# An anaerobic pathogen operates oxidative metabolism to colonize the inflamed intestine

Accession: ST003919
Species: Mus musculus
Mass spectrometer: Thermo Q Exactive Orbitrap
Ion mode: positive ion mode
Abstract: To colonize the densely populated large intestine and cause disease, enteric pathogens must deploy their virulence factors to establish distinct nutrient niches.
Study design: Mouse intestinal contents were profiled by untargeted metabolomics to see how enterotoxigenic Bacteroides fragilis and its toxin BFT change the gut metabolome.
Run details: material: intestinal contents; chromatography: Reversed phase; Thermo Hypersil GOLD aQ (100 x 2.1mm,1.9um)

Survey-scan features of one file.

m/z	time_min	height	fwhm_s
118.086	8.72	2.0e6	2
83.061	8.72	1.0e6	18
361.216	8.72	1.9e6	3
599.856	8.73	3.3e6	3
453.234	8.73	1.2e6	3
400.240	8.74	6.6e6	3
118.086	8.75	2.0e6	2
118.086	8.76	2.1e6	2
433.113	8.77	1.3e6	3
74.096	8.78	1.5e6	9
447.092	8.80	1.3e6	3
335.163	8.80	1.3e6	3
509.955	8.80	1.8e6	2
764.428	8.81	1.7e6	2
232.097	8.81	8.8e5	4
118.086	8.81	2.1e6	2
83.061	8.82	9.7e5	6
515.258	8.82	1.2e6	3
118.086	8.85	2.0e6	2
207.065	8.88	8.4e5	2
118.086	8.88	2.0e6	1
771.213	8.88	9.4e5	3
614.172	8.89	1.2e6	3
207.065	8.89	8.3e5	1
74.096	8.92	1.3e6	2
118.086	8.94	2.0e6	5
599.340	8.94	1.0e6	3
182.191	8.95	3.8e6	2
503.118	8.98	1.4e6	3
118.086	8.99	2.1e6	2
639.156	9.01	1.0e6	3
207.065	9.01	7.7e5	3
118.086	9.01	2.0e6	1
640.855	9.01	9.9e5	2
427.573	9.01	9.6e5	3
675.697	9.04	2.2e6	3
510.616	9.06	2.3e6	5
74.096	9.07	1.5e6	11
439.291	9.08	1.1e6	3
584.161	9.09	9.6e5	4
639.323	9.10	1.3e6	17
472.769	9.10	1.2e6	3
83.061	9.10	1.1e6	18
239.139	9.11	2.0e6	1
335.022	9.12	1.7e6	3
118.086	9.13	2.1e6	6
328.187	9.13	1.4e6	3
239.139	9.13	3.9e6	2
232.097	9.14	1.3e6	3
118.086	9.15	2.0e6	3
74.096	9.19	1.4e6	5
163.133	9.19	1.2e6	3
656.182	9.19	9.7e5	3
639.155	9.19	8.0e5	3
118.086	9.20	2.0e6	2
609.145	9.22	8.7e5	3
118.086	9.22	2.0e6	2
163.133	9.23	1.6e6	2
163.133	9.25	1.7e6	1
74.096	9.25	1.4e6	5
118.086	9.25	2.1e6	2
83.061	9.25	9.8e5	8
491.755	9.25	8.6e5	3
177.055	9.27	8.9e5	2
163.133	9.28	1.8e6	3
118.086	9.28	2.1e6	4
74.096	9.30	1.3e6	3
626.172	9.30	9.5e5	3
163.133	9.34	2.0e6	3
74.096	9.38	1.6e6	3
163.133	9.40	2.0e6	4
537.292	9.41	1.1e6	3
83.061	9.44	1.1e6	35
602.330	9.44	8.5e5	3
118.086	9.45	2.1e6	4
242.139	9.48	1.7e6	3
163.133	9.49	2.6e6	5
594.656	9.49	1.0e6	2
734.904	9.50	8.3e5	3
163.133	9.51	2.5e6	2
118.086	9.53	2.1e6	2
477.271	9.53	2.2e6	10
163.133	9.55	2.4e6	4
118.086	9.55	2.1e6	2
686.378	9.58	2.6e6	3
118.086	9.59	2.0e6	2
151.075	9.59	9.5e5	3
181.086	9.63	1.6e6	1
163.133	9.64	1.4e6	8
389.174	9.65	2.6e6	3
361.143	9.65	9.7e5	3
181.086	9.65	2.5e6	2
271.060	9.66	8.3e6	3
118.086	9.67	2.2e6	5
74.096	9.68	1.2e6	2
243.088	9.69	1.8e6	3
465.234	9.69	8.1e5	3
234.149	9.71	1.2e6	3
118.086	9.73	2.1e6	2
74.096	9.74	1.4e6	2
415.223	9.75	9.0e5	4
118.086	9.78	2.1e6	4
502.284	9.78	8.7e5	2
347.163	9.82	1.1e6	3
118.086	9.82	2.1e6	2
118.086	9.89	2.1e6	4
467.250	9.92	1.5e6	3
74.096	9.93	2.2e6	7
118.086	9.95	2.2e6	4
477.305	9.95	2.9e6	3
239.139	9.96	9.3e5	4
767.424	10.00	8.2e5	2
587.829	10.01	1.0e6	3
83.061	10.02	1.1e6	12
445.233	10.02	3.8e6	3
118.086	10.02	2.1e6	3
271.060	10.03	5.9e6	3
490.291	10.03	1.2e6	3
401.182	10.06	1.2e6	3
118.086	10.06	2.1e6	3
493.273	10.08	1.4e6	2
495.293	10.11	7.9e5	2
83.061	10.20	1.1e6	6
118.086	10.20	2.2e6	1
234.149	10.21	1.2e6	1
118.086	10.23	2.1e6	2
234.149	10.24	5.4e6	3
396.171	10.25	2.0e6	4
118.086	10.25	2.1e6	1
83.061	10.25	1.2e6	2
519.113	10.27	2.3e6	3
83.061	10.27	1.1e6	3
609.251	10.31	2.7e6	3
395.999	10.31	8.4e5	3
646.354	10.31	1.7e6	3
616.819	10.33	9.0e5	4
524.301	10.37	9.3e5	4
717.393	10.37	1.1e6	3
785.947	10.37	9.0e5	4
118.086	10.46	2.1e6	6
74.096	10.47	1.9e6	15
671.699	10.49	1.5e6	3
642.277	10.51	1.7e6	3
642.869	10.53	1.3e6	4
626.172	10.53	1.0e6	3
171.149	10.53	7.8e5	4
118.086	10.54	2.1e6	2
351.017	10.56	2.2e6	3
118.086	10.56	2.1e6	1
83.061	10.56	1.2e6	24
376.187	10.57	7.9e5	3
74.096	10.58	1.4e6	6
611.267	10.62	9.3e5	3
118.086	10.62	2.2e6	3
118.086	10.67	2.1e6	2
74.096	10.71	1.3e6	5
255.065	10.72	1.1e6	3
724.373	10.76	1.3e6	3
724.123	10.76	8.1e5	3
118.086	10.76	2.2e6	6
740.655	10.77	1.8e6	3
740.905	10.77	1.5e6	3
740.404	10.77	9.3e5	3
205.071	10.80	8.7e5	3
443.218	10.80	4.5e6	3
325.151	10.81	1.5e6	4
664.828	10.81	1.3e6	3
488.276	10.81	1.1e6	3
118.086	10.81	2.2e6	1
651.360	10.81	1.3e6	9
118.086	10.84	2.2e6	2
118.086	10.86	2.1e6	1
664.828	10.87	8.3e5	3
695.378	10.88	1.3e6	3
381.181	10.90	1.1e6	3
675.392	10.90	8.5e5	3
118.086	10.91	2.2e6	5
118.086	10.97	2.1e6	3
613.282	11.01	1.0e6	3
256.068	11.02	4.0e6	1
74.096	11.03	1.7e6	6
118.086	11.03	2.2e6	4
83.061	11.05	1.4e6	23
118.086	11.06	2.6e6	1
277.047	11.07	5.9e6	4
300.123	11.07	2.1e6	6
531.105	11.08	8.4e6	3
218.211	11.08	9.2e5	2
463.184	11.10	7.9e5	2
90.526	11.11	7.9e5	12
83.061	11.11	1.5e6	24
486.260	11.13	9.5e5	3
441.202	11.13	4.9e6	3
613.273	11.15	1.1e6	4
628.795	11.15	8.8e5	3
531.310	11.16	3.1e6	3
628.293	11.16	1.7e6	3
594.240	11.16	1.6e6	3
317.149	11.16	1.3e6	3
616.222	11.16	1.8e6	4
489.307	11.20	9.2e5	7
261.217	11.22	8.3e5	4
216.160	11.23	1.3e6	3
198.149	11.23	1.1e6	3
118.086	11.28	2.4e6	3
637.866	11.29	3.0e6	3
613.282	11.29	1.5e6	3
612.372	11.30	4.2e6	3
287.055	11.30	1.8e6	3
440.249	11.30	1.1e6	3
74.096	11.33	1.6e6	13
487.222	11.36	9.6e5	3
442.164	11.37	4.3e6	3
464.146	11.37	1.7e6	3
664.828	11.37	2.7e6	3
643.293	11.38	1.1e6	3
777.374	11.39	8.4e5	2
463.184	11.43	2.9e6	4
486.260	11.43	1.9e6	4
903.378	11.44	1.4e6	3
74.096	11.44	1.4e6	5
307.057	11.48	1.1e6	4
74.096	11.49	3.5e6	3
876.762	11.54	8.0e5	2
118.086	11.55	2.3e6	5
544.300	11.57	1.2e6	4
544.049	11.58	1.0e6	3
825.508	11.61	8.4e5	4
615.278	11.61	6.1e6	7
944.959	11.61	1.2e6	5
534.329	11.61	9.2e5	7
322.165	11.61	8.1e5	3
498.288	11.62	4.9e6	6
928.934	11.62	8.0e5	5
919.419	11.62	1.1e6	4
615.289	11.62	3.2e6	6
945.461	11.62	1.2e6	5
533.325	11.63	2.9e6	7
616.280	11.63	2.1e6	7
480.278	11.63	1.3e6	6
499.292	11.63	1.3e6	6
927.933	11.63	1.2e6	4
919.921	11.63	1.0e6	4
619.241	11.63	7.7e5	8
596.256	11.64	2.2e6	6
85.085	11.64	9.0e5	12
234.206	11.64	8.0e5	4
83.061	11.66	1.6e6	6
618.237	11.66	2.5e6	8
118.086	11.70	2.3e6	5
83.061	11.71	1.3e6	2
309.087	11.74	1.2e6	4
118.086	11.75	2.2e6	1
83.061	11.77	1.2e6	16
362.217	11.80	1.3e6	3
74.096	11.80	1.5e6	8
285.076	11.82	9.1e5	3
118.086	11.83	2.4e6	1
613.282	11.85	6.6e6	4
533.326	11.90	1.7e6	3
516.299	11.90	1.1e6	3
118.086	11.90	2.3e6	2
118.086	11.91	2.2e6	1
118.086	11.95	2.2e6	1
529.294	11.98	5.2e6	3
118.086	11.98	2.3e6	3
512.268	11.98	1.2e6	3
466.784	12.04	1.2e6	3
83.061	12.05	1.2e6	4
467.286	12.05	9.9e5	4
118.086	12.05	2.3e6	3
533.326	12.07	5.3e6	3
480.278	12.07	3.1e6	3
516.299	12.07	2.2e6	3
596.317	12.10	1.1e6	3
745.145	12.10	9.2e5	2
74.096	12.10	3.2e6	7
596.518	12.10	8.9e5	2
587.287	12.11	3.8e6	3
74.096	12.11	3.1e6	1
74.096	12.13	2.3e6	2
118.086	12.14	2.3e6	3
498.288	12.16	9.1e6	3
589.302	12.16	6.7e6	3
1031.590	12.16	5.5e6	2
538.281	12.17	2.8e6	4
462.267	12.17	9.4e5	3
118.086	12.17	2.7e6	4
410.254	12.18	8.4e5	2
83.061	12.18	1.6e6	8
118.086	12.25	2.3e6	3
118.086	12.26	2.2e6	2
492.234	12.35	8.5e5	3
532.294	12.36	2.2e6	2
549.321	12.36	1.1e6	2
200.165	12.36	7.9e5	11
118.086	12.37	2.2e6	6
74.096	12.43	1.7e6	1
74.096	12.45	1.9e6	1
531.310	12.49	2.4e6	4
74.096	12.49	2.4e6	5
643.864	12.50	3.0e6	2
118.086	12.52	2.2e6	4
489.307	12.55	2.4e6	3
74.096	12.56	2.2e6	2
74.096	12.58	2.4e6	2
118.086	12.61	2.2e6	3
74.096	12.61	2.1e6	14
118.086	12.64	2.3e6	1
547.305	12.64	1.5e6	3
392.218	12.64	9.4e5	3
118.086	12.66	2.4e6	2
531.310	12.66	1.3e6	2
344.279	12.69	1.7e6	2
230.175	12.72	1.1e6	3
118.086	12.79	2.4e6	3
426.194	12.80	1.2e6	3
293.042	12.82	4.0e6	2
118.086	12.82	2.8e6	2
83.061	12.83	1.8e6	35
563.095	12.84	3.2e6	2
118.086	12.85	2.8e6	1
344.279	12.85	2.4e6	2
316.118	12.85	8.2e5	3
452.312	12.86	5.6e6	2
597.287	12.87	7.1e6	3
118.086	12.87	2.7e6	1
301.071	12.95	1.5e6	3
216.196	12.96	2.0e6	3
118.086	12.98	2.4e6	2
959.521	13.00	1.8e6	2
118.086	13.02	2.5e6	3
74.096	13.03	3.6e6	6
546.310	13.03	1.1e6	2
563.336	13.03	1.0e6	2
118.086	13.07	2.5e6	2
211.133	13.08	2.1e6	1
301.071	13.08	1.4e6	3
531.310	13.08	6.7e6	2
494.257	13.10	1.1e6	2
774.403	13.10	1.8e6	2
118.086	13.10	2.6e6	2
212.136	13.12	9.1e5	2
74.096	13.13	2.3e6	1
211.133	13.13	8.4e6	5
74.096	13.14	3.8e6	2
516.299	13.16	2.3e6	3
538.281	13.16	1.1e6	3
498.288	13.17	2.1e6	3
480.278	13.17	1.5e6	3
118.086	13.17	2.6e6	2
464.283	13.18	1.6e6	2
482.294	13.18	1.0e6	2
517.331	13.19	3.5e6	2
118.086	13.19	2.5e6	2
500.304	13.19	1.4e6	2
191.164	13.24	1.0e6	4
90.526	13.25	7.8e5	4
118.086	13.25	2.5e6	2
83.061	13.25	1.9e6	2
480.278	13.26	3.2e6	3
561.357	13.26	1.6e6	3
462.267	13.26	1.5e6	3
1031.590	13.27	4.0e6	2
538.281	13.27	2.8e6	3
1048.617	13.27	1.2e6	2
118.086	13.29	2.7e6	3
974.495	13.31	8.3e5	2
118.086	13.33	2.5e6	1
504.263	13.37	3.2e6	2
326.233	13.39	1.3e6	3
347.243	13.41	3.2e6	2
364.269	13.41	2.7e6	3
392.301	13.41	1.9e6	2
369.225	13.41	1.6e6	2
311.222	13.41	9.3e5	2
74.096	13.42	2.2e6	13
118.086	13.42	2.5e6	3
438.285	13.45	1.4e6	2
225.044	13.45	7.9e5	3
118.086	13.48	2.4e6	1
118.086	13.50	2.6e6	3
74.096	13.52	2.2e6	1
205.144	13.54	1.3e6	4
307.144	13.57	1.3e6	3
355.245	13.59	6.5e6	2
297.242	13.59	3.7e6	2
315.253	13.59	3.0e6	2
118.086	13.59	2.7e6	2
350.290	13.59	2.5e6	2
279.232	13.59	1.9e6	2
957.505	13.59	1.8e6	3
83.061	13.60	2.0e6	1
506.278	13.61	5.8e6	3
408.311	13.61	3.3e6	3
373.274	13.61	1.9e6	3
74.096	13.63	3.5e6	1
562.304	13.63	1.5e6	2
83.061	13.63	1.9e6	2
90.526	13.63	7.7e5	2
